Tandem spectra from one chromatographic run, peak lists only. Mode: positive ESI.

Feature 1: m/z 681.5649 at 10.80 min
{175.134, 2} {337.104, 35}
{338.109, 9} {365.135, 100}
{366.140, 14} {367.149, 3}
{495.263, 4} {551.333, 3}
{663.448, 4} {664.463, 4}
{666.641, 3} {678.422, 6}
{679.404, 3} {679.449, 5}
{681.562, 28}

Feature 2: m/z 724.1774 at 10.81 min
{87.043, 39} {117.092, 21}
{233.175, 20} {244.162, 17}
{267.181, 18} {273.189, 19}
{283.262, 55} {305.869, 22}
{389.250, 15} {438.280, 16}
{467.313, 20} {621.419, 19}
{685.441, 100} {686.439, 45}
{721.500, 24} {721.640, 18}
{722.508, 25} {724.185, 45}

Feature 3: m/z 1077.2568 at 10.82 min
{87.042, 8} {99.078, 3}
{102.988, 3} {117.091, 8}
{157.124, 3} {255.159, 3}
{737.508, 3} {1047.729, 5}
{1053.229, 4} {1070.114, 3}
{1073.237, 9} {1073.745, 10}
{1074.275, 21} {1074.771, 18}
{1075.266, 8} {1075.543, 6}
{1075.729, 90} {1077.249, 100}

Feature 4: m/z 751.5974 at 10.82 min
{366.136, 5} {710.030, 4}
{724.830, 5} {725.144, 5}
{725.505, 21} {725.832, 36}
{726.175, 17} {726.504, 11}
{738.665, 4} {747.492, 6}
{748.177, 6} {748.504, 19}
{749.484, 7} {749.593, 8}
{749.649, 4} {749.826, 4}
{749.966, 4} {751.605, 100}

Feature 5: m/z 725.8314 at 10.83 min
{87.042, 3} {117.089, 7}
{175.131, 2} {244.161, 2}
{305.871, 4} {363.915, 2}
{389.260, 3} {447.291, 2}
{496.838, 2} {505.339, 2}
{679.463, 3} {685.433, 11}
{686.443, 5} {723.155, 3}
{723.490, 5} {723.839, 10}
{724.177, 11} {725.832, 100}

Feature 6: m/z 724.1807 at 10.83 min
{87.044, 18} {186.124, 17}
{233.174, 15} {244.166, 14}
{283.263, 19} {325.217, 17}
{409.268, 18} {438.290, 18}
{447.292, 33} {505.330, 15}
{583.392, 16} {621.411, 16}
{679.467, 14} {685.433, 100}
{686.440, 32} {721.501, 22}
{722.504, 15} {724.186, 61}

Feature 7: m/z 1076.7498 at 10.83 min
{81.030, 3} {87.045, 4}
{99.078, 3} {186.122, 3}
{447.289, 3} {505.331, 2}
{737.498, 2} {738.498, 3}
{1027.695, 2} {1048.206, 3}
{1052.697, 5} {1052.745, 3}
{1053.710, 2} {1073.242, 11}
{1073.751, 12} {1074.266, 10}
{1074.769, 10} {1076.747, 100}

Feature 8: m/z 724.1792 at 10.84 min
{117.090, 48} {175.129, 36}
{233.172, 26} {267.181, 23}
{313.193, 21} {371.239, 20}
{389.250, 23} {438.287, 43}
{467.308, 21} {505.332, 22}
{563.373, 20} {621.423, 33}
{679.460, 25} {685.433, 100}
{686.441, 31} {721.499, 30}
{722.512, 23} {724.189, 80}

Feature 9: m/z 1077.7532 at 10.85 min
{87.042, 6} {197.117, 3}
{505.332, 3} {737.494, 3}
{854.605, 3} {1053.712, 4}
{1069.623, 3} {1073.754, 8}
{1074.272, 10} {1074.763, 15}
{1074.870, 5} {1075.061, 4}
{1075.120, 3} {1075.282, 11}
{1075.730, 43} {1076.078, 4}
{1076.229, 60} {1077.755, 100}

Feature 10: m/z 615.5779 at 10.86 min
{87.046, 1} {89.044, 1}
{179.078, 1} {337.095, 1}
{361.712, 1} {515.310, 1}
{549.491, 1} {573.361, 2}
{611.887, 2} {612.367, 1}
{612.416, 5} {612.919, 4}
{613.341, 3} {613.417, 3}
{613.471, 1} {613.572, 1}
{613.641, 1} {615.580, 100}

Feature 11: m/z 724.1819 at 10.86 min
{87.042, 24} {117.089, 18}
{157.099, 17} {175.131, 22}
{409.268, 23} {438.291, 19}
{467.313, 28} {496.329, 21}
{496.832, 18} {505.335, 23}
{554.376, 17} {621.415, 19}
{679.464, 31} {685.434, 100}
{686.438, 22} {718.172, 19}
{718.840, 20} {724.178, 59}

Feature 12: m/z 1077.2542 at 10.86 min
{87.042, 2} {373.068, 5}
{448.287, 3} {505.332, 4}
{679.456, 5} {737.506, 3}
{795.535, 4} {911.630, 3}
{1053.201, 4} {1053.755, 3}
{1073.753, 3} {1074.259, 17}
{1074.775, 19} {1075.110, 3}
{1075.169, 3} {1075.278, 10}
{1075.726, 37} {1077.251, 100}

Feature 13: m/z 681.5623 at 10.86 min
{99.080, 2} {337.102, 46}
{338.100, 7} {365.135, 100}
{366.139, 17} {367.136, 4}
{493.147, 2} {525.364, 2}
{666.637, 4} {678.410, 15}
{679.413, 6} {679.465, 5}
{681.563, 38}

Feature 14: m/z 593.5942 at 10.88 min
{87.041, 4} {90.975, 4}
{204.158, 4} {242.114, 4}
{283.264, 6} {295.868, 5}
{309.321, 15} {310.309, 100}
{311.309, 21} {327.335, 13}
{339.343, 4} {349.304, 4}
{358.913, 3} {590.076, 8}
{590.414, 6} {591.356, 6}
{591.407, 5} {593.593, 35}

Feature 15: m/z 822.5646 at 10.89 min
{87.042, 8} {117.091, 10}
{166.096, 7} {267.176, 10}
{496.328, 8} {615.583, 8}
{787.037, 6} {802.882, 7}
{803.225, 8} {803.567, 6}
{819.264, 7} {819.473, 7}
{819.910, 18} {820.236, 14}
{820.574, 25} {820.920, 20}
{821.061, 16} {822.568, 100}

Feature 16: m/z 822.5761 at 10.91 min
{87.044, 7} {117.092, 11}
{258.160, 6} {466.753, 6}
{467.312, 8} {554.374, 7}
{615.584, 9} {621.412, 8}
{787.042, 11} {796.526, 6}
{803.548, 8} {819.612, 7}
{819.898, 13} {820.231, 20}
{820.572, 30} {820.913, 31}
{821.066, 8} {822.565, 100}

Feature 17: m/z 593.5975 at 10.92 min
{139.042, 3} {186.121, 4}
{270.064, 3} {309.329, 14}
{310.310, 100} {311.313, 24}
{312.323, 4} {327.336, 33}
{328.351, 8} {337.114, 6}
{458.195, 4} {525.284, 3}
{536.499, 4} {590.378, 5}
{590.408, 7} {590.564, 6}
{591.400, 4} {593.601, 51}

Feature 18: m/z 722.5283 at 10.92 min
{87.041, 64} {99.078, 46}
{117.090, 93} {157.123, 55}
{186.125, 53} {267.177, 80}
{305.869, 66} {409.269, 60}
{438.289, 81} {447.291, 76}
{467.305, 54} {496.330, 100}
{496.833, 47} {505.334, 46}
{621.421, 70} {679.462, 82}
{685.442, 91} {718.174, 46}

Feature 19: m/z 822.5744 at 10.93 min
{99.078, 9} {117.090, 8}
{158.962, 5} {175.131, 5}
{226.952, 8} {325.218, 5}
{554.378, 7} {641.942, 6}
{725.485, 9} {802.892, 7}
{803.220, 17} {806.546, 5}
{819.899, 16} {820.241, 23}
{820.576, 25} {820.917, 40}
{821.012, 6} {822.567, 100}

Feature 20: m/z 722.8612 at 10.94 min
{101.096, 52} {117.090, 88}
{175.131, 77} {186.123, 50}
{244.165, 62} {380.247, 67}
{389.249, 59} {409.265, 71}
{438.293, 55} {447.293, 100}
{467.307, 87} {496.329, 67}
{505.332, 75} {554.375, 51}
{563.376, 50} {621.421, 80}
{679.463, 72} {685.443, 80}

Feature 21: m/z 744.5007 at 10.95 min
{87.041, 27} {99.081, 6}
{117.093, 10} {200.120, 8}
{203.125, 6} {337.103, 7}
{351.221, 6} {495.812, 6}
{725.494, 38} {725.835, 39}
{726.170, 36} {726.832, 7}
{741.194, 7} {741.434, 7}
{741.586, 7} {742.519, 20}
{742.851, 18} {744.501, 100}

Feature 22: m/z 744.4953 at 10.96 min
{87.044, 15} {200.124, 7}
{203.125, 7} {255.155, 7}
{337.102, 11} {351.215, 7}
{475.289, 8} {725.152, 13}
{725.501, 32} {725.831, 48}
{726.163, 37} {726.508, 16}
{740.552, 11} {741.196, 10}
{741.997, 9} {742.512, 30}
{742.840, 25} {744.498, 100}

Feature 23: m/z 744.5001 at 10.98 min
{87.043, 16} {186.126, 5}
{200.122, 5} {226.943, 5}
{287.180, 7} {316.202, 7}
{725.148, 5} {725.505, 37}
{725.833, 40} {726.159, 14}
{726.214, 6} {726.510, 13}
{741.500, 8} {741.553, 9}
{742.397, 5} {742.510, 16}
{742.839, 20} {744.499, 100}

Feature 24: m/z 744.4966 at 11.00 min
{87.042, 7} {158.127, 5}
{175.140, 5} {229.142, 9}
{257.161, 6} {316.218, 5}
{690.466, 7} {703.515, 6}
{725.500, 28} {725.830, 36}
{726.161, 22} {726.510, 10}
{728.832, 6} {733.498, 5}
{741.481, 6} {742.510, 25}
{742.841, 44} {744.498, 100}

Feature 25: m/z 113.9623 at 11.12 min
{74.935, 1} {89.948, 2}
{90.947, 70} {99.005, 4}
{100.006, 3} {100.943, 9}
{108.956, 19} {113.962, 100}

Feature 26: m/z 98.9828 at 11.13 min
{78.995, 1} {87.003, 13}
{96.008, 7} {97.008, 4}
{97.026, 2} {98.983, 100}

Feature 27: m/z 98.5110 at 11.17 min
{80.970, 3} {82.996, 6}
{87.003, 100} {88.003, 4}
{90.948, 8} {93.004, 7}
{93.940, 4} {96.010, 36}

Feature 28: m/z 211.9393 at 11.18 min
{97.990, 6} {105.031, 27}
{130.928, 6} {131.933, 5}
{136.932, 6} {149.058, 100}
{150.065, 10} {162.005, 13}
{170.916, 19} {188.928, 31}
{190.927, 11} {192.904, 6}
{193.929, 33} {193.982, 6}
{195.013, 7} {208.919, 6}
{209.066, 9} {211.939, 75}

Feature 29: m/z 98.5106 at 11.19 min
{77.997, 14} {80.968, 7}
{87.003, 100} {87.990, 7}
{89.949, 3} {90.946, 7}
{92.944, 4} {95.012, 12}
{96.008, 66} {97.008, 27}

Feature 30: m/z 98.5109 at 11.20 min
{74.934, 5} {78.002, 5}
{80.967, 3} {82.991, 5}
{87.002, 100} {88.002, 13}
{88.951, 5} {89.960, 4}
{90.944, 9} {91.004, 5}
{91.963, 3} {93.953, 3}
{96.008, 91} {97.009, 21}

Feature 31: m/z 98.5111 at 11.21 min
{74.953, 4} {77.998, 22}
{78.997, 6} {80.970, 4}
{82.994, 6} {86.006, 14}
{87.003, 95} {88.004, 10}
{90.949, 4} {95.009, 4}
{95.986, 10} {96.008, 100}
{97.008, 13}

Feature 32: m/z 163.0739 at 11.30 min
{90.944, 4} {91.055, 3}
{97.988, 3} {105.032, 40}
{106.037, 9} {113.960, 2}
{116.972, 2} {117.982, 7}
{135.964, 3} {139.968, 6}
{139.997, 3} {163.075, 100}

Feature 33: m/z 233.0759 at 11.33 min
{77.039, 9} {82.067, 6}
{105.031, 13} {148.976, 6}
{149.163, 7} {153.956, 6}
{167.929, 6} {172.951, 7}
{176.938, 6} {180.830, 11}
{188.922, 12} {193.929, 15}
{197.951, 8} {208.932, 6}
{211.938, 35} {215.025, 11}
{218.071, 7} {233.079, 100}

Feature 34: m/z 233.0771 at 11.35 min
{105.033, 19} {113.963, 6}
{129.959, 8} {150.986, 5}
{152.894, 5} {160.907, 6}
{163.073, 6} {167.962, 5}
{168.970, 7} {170.914, 11}
{179.003, 6} {193.925, 5}
{209.066, 16} {209.944, 20}
{211.937, 14} {215.021, 14}
{229.955, 5} {233.079, 100}

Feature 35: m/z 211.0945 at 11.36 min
{95.049, 3} {95.082, 3}
{102.972, 3} {105.033, 21}
{149.058, 100} {150.062, 9}
{150.089, 3} {158.964, 3}
{170.917, 9} {175.924, 3}
{178.978, 3} {180.908, 4}
{188.925, 9} {190.927, 3}
{193.930, 10} {198.009, 3}
{205.928, 6} {206.927, 3}

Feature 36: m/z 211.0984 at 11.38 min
{105.033, 35} {113.120, 2}
{123.048, 3} {148.960, 4}
{149.059, 100} {150.058, 5}
{150.107, 2} {161.951, 3}
{170.914, 5} {179.901, 2}
{179.919, 3} {181.024, 3}
{182.895, 2} {187.914, 3}
{188.896, 3} {188.923, 4}
{193.935, 3} {206.935, 5}

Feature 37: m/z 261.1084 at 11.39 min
{84.960, 11} {121.104, 6}
{132.954, 8} {157.981, 4}
{160.934, 5} {180.951, 5}
{185.989, 5} {190.964, 4}
{207.136, 6} {219.006, 5}
{220.893, 9} {224.943, 7}
{235.067, 4} {236.916, 7}
{239.990, 7} {242.013, 7}
{258.995, 6} {261.111, 100}

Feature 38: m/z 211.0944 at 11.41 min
{89.059, 4} {105.008, 3}
{105.033, 52} {106.035, 6}
{109.095, 4} {141.086, 4}
{149.059, 100} {150.059, 10}
{152.901, 4} {165.016, 5}
{170.913, 11} {171.922, 4}
{172.958, 5} {174.905, 3}
{178.975, 4} {178.998, 4}
{188.926, 10} {193.931, 8}

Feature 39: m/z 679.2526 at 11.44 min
{324.845, 8} {337.074, 12}
{337.108, 23} {365.132, 100}
{366.138, 16} {382.764, 9}
{388.248, 7} {431.268, 7}
{443.722, 7} {447.848, 7}
{508.881, 10} {567.589, 8}
{588.292, 16} {588.992, 7}
{626.250, 9} {635.679, 7}
{659.250, 7} {669.565, 12}

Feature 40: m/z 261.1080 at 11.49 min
{89.058, 6} {98.985, 6}
{177.980, 5} {213.928, 5}
{225.151, 5} {226.914, 8}
{233.051, 4} {236.885, 4}
{237.904, 7} {237.946, 5}
{239.947, 10} {256.110, 5}
{257.029, 6} {261.107, 100}

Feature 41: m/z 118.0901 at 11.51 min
{90.941, 63} {92.948, 71}
{100.996, 58} {113.966, 100}

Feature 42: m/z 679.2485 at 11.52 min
{214.773, 6} {275.892, 8}
{277.110, 11} {334.847, 7}
{337.105, 67} {337.942, 7}
{338.105, 10} {346.153, 6}
{364.988, 9} {365.133, 100}
{366.136, 31} {401.843, 8}
{549.710, 7} {551.858, 6}
{572.686, 8} {607.863, 6}
{621.311, 7} {658.891, 8}

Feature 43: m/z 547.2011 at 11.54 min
{115.957, 13} {169.083, 9}
{227.927, 8} {233.081, 13}
{245.942, 8} {246.948, 9}
{282.015, 8} {306.844, 11}
{334.814, 11} {337.107, 100}
{338.111, 24} {365.040, 9}
{403.238, 8} {451.052, 8}
{469.042, 9} {486.791, 10}
{508.983, 9} {525.995, 27}

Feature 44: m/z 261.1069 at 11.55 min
{113.059, 6} {116.982, 7}
{155.970, 5} {178.917, 4}
{211.937, 4} {212.927, 6}
{215.117, 8} {223.061, 4}
{241.858, 5} {251.945, 7}
{256.940, 6} {261.108, 100}

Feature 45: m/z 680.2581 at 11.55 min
{105.034, 5} {314.870, 3}
{337.049, 7} {337.104, 29}
{338.102, 7} {364.993, 4}
{365.037, 5} {365.134, 100}
{366.137, 14} {367.142, 4}
{438.972, 4} {481.742, 3}
{483.772, 4} {485.795, 4}
{511.455, 5} {518.772, 4}
{645.093, 5} {655.006, 4}

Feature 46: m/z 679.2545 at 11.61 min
{337.103, 71} {338.069, 5}
{338.110, 12} {339.112, 5}
{365.137, 100} {366.142, 12}
{366.424, 4} {367.137, 7}
{428.893, 4} {511.833, 5}
{542.539, 4} {558.774, 5}
{563.956, 4} {566.978, 5}
{613.996, 5} {614.817, 4}
{640.718, 4} {658.693, 5}

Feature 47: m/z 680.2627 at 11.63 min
{140.032, 3} {311.044, 4}
{327.928, 4} {337.105, 58}
{338.061, 3} {338.108, 11}
{339.113, 4} {365.135, 100}
{366.139, 14} {383.019, 3}
{451.052, 6} {466.875, 4}
{537.476, 4} {537.828, 3}
{560.876, 3} {578.855, 4}
{610.218, 8} {638.343, 4}

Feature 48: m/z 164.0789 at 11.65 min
{77.039, 13} {92.948, 13}
{105.033, 100} {105.936, 10}
{117.944, 13} {124.084, 21}
{131.972, 19} {140.978, 22}
{161.006, 12} {164.080, 65}

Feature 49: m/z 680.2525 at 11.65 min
{105.029, 5} {179.859, 7}
{220.994, 5} {337.105, 57}
{338.102, 6} {365.136, 100}
{366.139, 21} {367.151, 15}
{388.845, 7} {393.061, 8}
{406.909, 5} {453.419, 5}
{484.960, 5} {542.909, 5}
{580.380, 8} {597.045, 6}
{600.646, 5} {661.027, 6}

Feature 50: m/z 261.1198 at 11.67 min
{166.124, 85} {195.953, 73}
{196.921, 100} {218.100, 85}
{225.161, 85}

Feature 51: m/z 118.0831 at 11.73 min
{76.930, 4} {118.085, 100}

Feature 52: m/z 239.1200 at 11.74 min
{89.060, 8} {105.036, 15}
{123.041, 7} {163.076, 100}
{164.080, 17} {178.953, 10}
{183.917, 8} {186.927, 6}
{187.113, 6} {188.926, 21}
{197.016, 7} {210.925, 5}
{211.945, 19} {217.935, 7}
{221.148, 5} {221.909, 9}
{230.997, 10} {233.918, 11}

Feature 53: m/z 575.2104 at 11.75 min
{233.026, 9} {233.076, 18}
{261.108, 21} {262.129, 12}
{272.874, 10} {294.967, 12}
{314.877, 8} {336.761, 10}
{337.102, 39} {338.107, 25}
{365.135, 100} {389.876, 10}
{390.035, 9} {455.817, 10}
{471.759, 9} {521.874, 10}
{536.769, 10} {569.056, 11}

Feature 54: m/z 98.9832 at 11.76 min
{87.004, 16} {90.945, 6}
{97.006, 5} {98.983, 100}

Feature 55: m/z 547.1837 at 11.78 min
{105.031, 6} {151.980, 5}
{225.034, 5} {233.076, 19}
{249.891, 6} {294.818, 5}
{301.926, 6} {337.038, 9}
{337.103, 100} {338.106, 29}
{339.113, 11} {394.678, 6}
{409.819, 7} {424.169, 7}
{451.054, 9} {477.849, 5}
{497.754, 7} {527.010, 5}

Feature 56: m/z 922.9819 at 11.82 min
{175.991, 12} {229.920, 8}
{236.960, 8} {245.932, 10}
{246.920, 11} {247.930, 32}
{248.916, 13} {250.911, 12}
{319.933, 14} {321.930, 22}
{433.946, 9} {453.946, 21}
{545.954, 9} {565.963, 42}
{677.977, 75} {678.980, 12}
{789.987, 100} {790.990, 11}

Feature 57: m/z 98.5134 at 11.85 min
{77.998, 57} {87.005, 98}
{88.001, 40} {88.021, 51}
{96.009, 100}

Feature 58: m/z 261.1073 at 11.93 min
{99.006, 4} {146.057, 5}
{207.143, 7} {226.965, 5}
{233.069, 6} {234.989, 9}
{237.935, 5} {237.954, 6}
{243.192, 6} {244.905, 8}
{256.941, 11} {261.109, 100}

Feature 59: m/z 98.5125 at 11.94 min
{87.003, 33} {90.949, 13}
{96.006, 100}

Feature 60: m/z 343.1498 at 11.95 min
{105.032, 37} {106.038, 4}
{149.057, 3} {154.936, 2}
{163.014, 2} {163.074, 100}
{164.077, 16} {220.942, 2}
{282.077, 3} {283.021, 5}
{284.036, 2} {297.113, 4}
{306.893, 3} {319.860, 2}
{337.810, 3}

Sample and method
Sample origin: Homo sapiens
Instrument: maXis
Preparation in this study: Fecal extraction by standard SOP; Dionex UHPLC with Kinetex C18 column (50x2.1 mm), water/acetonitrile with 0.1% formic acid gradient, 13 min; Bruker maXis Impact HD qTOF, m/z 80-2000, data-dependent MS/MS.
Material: feces
Dataset: Danone fermentation study
Keywords: fecal, fermentation, fermented foods
